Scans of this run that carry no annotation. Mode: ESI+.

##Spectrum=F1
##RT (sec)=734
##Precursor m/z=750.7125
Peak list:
245.124   8
285.245   9
430.903   9
447.909   8
469.283   14
495.582   8
497.305   13
497.399   8
522.583   8
525.329   10
647.418   10
656.982   8
675.496   8
685.430   18
694.350   15
709.377   100
710.381   40
711.372   42
712.383   20
713.405   10
714.496   8
748.469   8
$$$$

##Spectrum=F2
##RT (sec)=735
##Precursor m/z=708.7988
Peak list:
327.077   4
383.135   4
439.199   21
440.202   6
494.568   2
495.263   100
496.265   25
497.264   8
498.269   2
551.324   49
552.326   24
553.328   5
553.383   2
607.385   14
608.387   7
609.390   3
663.451   84
664.453   42
665.455   7
666.446   4
706.807   2
$$$$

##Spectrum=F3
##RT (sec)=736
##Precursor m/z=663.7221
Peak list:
226.950   15
254.280   11
307.105   20
311.293   11
312.305   12
362.922   22
383.138   30
430.902   15
439.201   79
440.203   18
466.720   13
488.228   12
495.063   11
495.260   100
496.263   50
498.903   15
551.324   19
552.329   14
560.776   12
607.386   57
608.376   15
661.457   35
$$$$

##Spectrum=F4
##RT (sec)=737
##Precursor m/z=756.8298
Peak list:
200.950   11
227.979   9
324.741   9
339.288   10
394.352   8
577.515   10
579.513   9
607.382   12
685.430   100
686.434   64
687.434   21
711.380   21
712.377   73
713.384   22
714.378   13
727.501   10
739.568   9
753.417   32
753.544   44
753.614   9
754.418   21
754.552   10
$$$$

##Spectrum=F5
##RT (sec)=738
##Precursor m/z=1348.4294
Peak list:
226.949   3
356.339   2
485.996   2
498.892   2
567.908   3
602.827   3
668.481   2
673.135   2
685.436   100
685.512   4
686.437   41
687.444   10
689.511   2
690.860   2
702.872   5
703.444   4
779.565   5
781.592   3
989.509   3
1014.686   2
1246.764   2
1330.106   2
$$$$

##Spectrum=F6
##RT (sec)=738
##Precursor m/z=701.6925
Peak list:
62.939   7
68.928   10
158.962   39
178.021   9
226.948   100
294.947   9
349.253   7
362.922   26
363.945   7
404.147   7
409.239   7
417.200   9
425.865   8
430.914   54
431.923   24
498.903   11
523.456   7
566.883   14
663.443   9
697.387   7
698.989   24
699.480   7
$$$$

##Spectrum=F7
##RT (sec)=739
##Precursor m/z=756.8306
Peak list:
94.063   11
116.080   6
146.118   7
163.141   6
226.952   15
313.264   9
314.277   10
497.311   9
624.878   6
685.437   84
686.025   6
686.440   75
687.445   15
691.461   8
711.381   25
712.384   100
713.387   36
714.375   7
753.426   24
753.546   26
754.424   32
754.549   19
$$$$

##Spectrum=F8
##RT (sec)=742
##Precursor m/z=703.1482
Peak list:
158.962   27
226.950   100
227.947   10
289.094   7
345.155   11
361.121   7
362.925   34
420.210   10
430.914   66
439.204   18
494.591   8
495.264   44
498.897   13
499.892   8
551.329   35
566.891   13
607.385   14
635.414   7
663.456   43
699.488   9
701.404   20
701.459   9
$$$$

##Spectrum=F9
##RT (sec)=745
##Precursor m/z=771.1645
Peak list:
117.035   7
158.962   26
226.884   7
226.950   100
227.951   13
244.943   8
362.922   34
417.018   16
430.915   43
432.912   9
466.548   8
473.069   10
498.812   9
498.903   39
565.130   9
566.644   7
566.888   35
634.866   24
635.418   7
702.859   14
767.645   13
768.748   8
$$$$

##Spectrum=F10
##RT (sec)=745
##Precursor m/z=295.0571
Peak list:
67.069   9
110.002   10
158.961   100
159.958   7
160.131   22
184.885   9
195.109   11
207.095   7
221.112   10
226.947   62
253.139   8
293.128   5
293.172   16
293.236   22
$$$$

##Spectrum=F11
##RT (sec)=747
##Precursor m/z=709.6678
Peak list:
226.948   14
301.184   8
439.206   25
440.222   7
495.033   7
495.265   100
496.266   52
497.266   6
509.760   7
520.086   7
551.327   25
552.336   16
553.330   11
607.399   16
608.391   8
622.823   7
645.494   9
663.449   70
664.456   12
665.459   13
688.354   8
705.785   9
$$$$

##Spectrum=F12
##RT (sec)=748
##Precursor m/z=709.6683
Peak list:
226.950   15
362.929   12
439.204   9
495.265   25
495.556   8
496.266   8
497.263   5
498.274   7
551.325   27
552.331   10
575.115   6
607.392   13
608.396   5
609.393   5
643.543   6
663.453   100
664.458   53
665.465   9
666.454   8
706.479   8
707.151   9
707.447   5
$$$$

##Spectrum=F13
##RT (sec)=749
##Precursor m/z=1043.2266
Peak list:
226.950   100
294.936   25
362.922   46
410.858   9
430.913   38
498.899   13
566.883   14
583.249   9
634.887   14
702.871   19
770.842   44
779.571   17
780.576   14
812.467   10
837.483   14
838.842   38
860.842   9
906.828   19
906.846   19
974.823   10
1010.283   10
1040.732   13
$$$$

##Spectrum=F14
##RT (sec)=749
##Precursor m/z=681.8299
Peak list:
118.119   43
204.065   41
223.189   36
226.952   71
269.958   44
325.072   44
383.150   56
395.176   44
399.292   100
439.201   40
479.110   38
495.268   69
496.287   44
512.829   44
544.792   37
552.320   38
582.020   43
646.919   43
647.446   49
663.452   44
664.474   39
678.517   64
$$$$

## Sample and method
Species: Cyanobacteria
Acquired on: maXis
Preparation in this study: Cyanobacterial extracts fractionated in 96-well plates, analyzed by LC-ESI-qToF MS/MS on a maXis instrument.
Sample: method: LC-ESI-qToF MS/MS, maXis
Project: Cyanobacteria
Repository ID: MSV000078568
